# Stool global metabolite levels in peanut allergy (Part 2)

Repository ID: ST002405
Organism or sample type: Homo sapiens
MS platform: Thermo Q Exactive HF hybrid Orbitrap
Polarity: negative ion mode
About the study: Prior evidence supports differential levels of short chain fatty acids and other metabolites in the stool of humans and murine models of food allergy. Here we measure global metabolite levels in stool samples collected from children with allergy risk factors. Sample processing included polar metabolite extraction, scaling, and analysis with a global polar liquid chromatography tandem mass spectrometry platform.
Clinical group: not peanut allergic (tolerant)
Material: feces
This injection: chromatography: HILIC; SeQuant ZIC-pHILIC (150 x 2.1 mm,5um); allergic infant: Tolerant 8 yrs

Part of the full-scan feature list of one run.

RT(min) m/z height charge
7.47 368.0845 6.0e4 -
7.47 320.1094 5.3e4 -
7.47 87.0591 4.5e4 -
7.50 197.0563 8.1e4 -
7.50 205.1151 7.6e4 -
7.50 386.0940 7.0e4 -
7.50 213.1129 5.2e4 -
7.50 228.0181 4.3e4 -
7.52 237.0724 1.4e5 -
7.52 151.0396 1.4e5 -
7.52 184.0610 1.0e5 -
7.52 151.0606 9.5e4 -
7.52 357.2507 8.5e4 -
7.52 326.0729 8.0e4 -
7.52 304.1263 7.9e4 -
7.52 125.0350 7.9e4 -
7.52 274.1296 7.1e4 -
7.52 80.0107 6.7e4 -
7.52 122.0240 6.7e4 -
7.52 366.1517 6.0e4 -
7.52 278.1356 6.0e4 -
7.52 178.5952 5.9e4 -
7.52 398.1368 5.7e4 -
7.52 235.0570 5.7e4 -
7.52 295.0782 5.3e4 -
7.52 219.0770 5.3e4 -
7.52 330.0696 4.9e4 -
7.52 199.1699 4.9e4 -
7.52 429.2499 4.6e4 -
7.55 146.9653 3.0e5 -
7.55 215.0825 1.7e5 -
7.55 243.0480 7.8e4 -
7.55 259.1550 6.0e4 -
7.57 324.1200 1.7e5 -
7.57 143.1070 1.7e5 -
7.57 269.1141 1.6e5 -
7.57 303.1563 1.5e5 -
7.57 130.4391 1.5e5 -
7.57 358.1982 1.1e5 -
7.57 387.1158 1.1e5 -
7.57 411.2391 1.0e5 -
7.57 204.0551 7.2e4 -
7.57 102.0633 5.5e4 -
7.57 314.0731 5.1e4 -
7.57 356.0838 4.7e4 -
7.57 155.0014 4.7e4 -
7.60 131.0835 1.9e5 -
7.60 247.0683 1.8e5 -
7.60 129.7352 1.6e5 3
7.60 245.0664 1.3e5 -
7.60 259.1187 1.2e5 -
7.60 189.0401 1.1e5 -
7.60 261.0843 1.0e5 -
7.60 116.0710 9.9e4 -
7.60 515.2991 9.5e4 -
7.60 474.1479 8.8e4 -
7.60 298.0777 8.7e4 -
7.60 198.0879 8.6e4 -
7.60 328.0892 8.0e4 -
7.60 248.0412 7.5e4 -
7.60 294.1082 7.3e4 -
7.60 332.1103 7.2e4 -
7.60 121.0576 7.0e4 -
7.60 269.1395 6.8e4 -
7.60 378.1677 6.3e4 -
7.60 130.4112 5.7e4 -
7.60 313.1657 5.1e4 -
7.60 182.0943 5.1e4 -
7.63 196.0722 2.3e5 -
7.63 261.1820 2.1e5 -
7.63 308.1354 1.5e5 -
7.63 190.1078 8.5e4 -
7.63 87.0294 7.6e4 -
7.63 284.0626 7.1e4 -
7.63 223.0567 6.6e4 -
7.63 170.0794 5.8e4 -
7.63 124.0395 5.7e4 -
7.63 177.0224 5.5e4 -
7.66 307.0857 2.1e5 -
7.66 135.0444 1.2e5 -
7.66 115.0757 1.2e5 -
7.66 88.0476 1.1e5 -
7.66 205.0649 1.1e5 -
7.66 273.1820 1.0e5 -
7.66 115.0393 9.4e4 -
7.66 585.2150 9.2e4 -
7.66 291.0944 8.5e4 -
7.66 279.0845 8.3e4 -
7.66 220.0724 7.9e4 -
7.66 186.0403 7.8e4 -
7.66 181.0499 7.7e4 -
7.66 239.1285 7.4e4 -
7.66 300.0938 7.4e4 -
7.66 253.0929 7.2e4 -
7.66 87.0586 6.7e4 -
7.66 140.0821 6.6e4 -
7.66 86.3607 6.6e4 -
7.66 130.0634 5.9e4 -
7.66 215.0924 5.5e4 -
7.66 121.7775 5.1e4 -
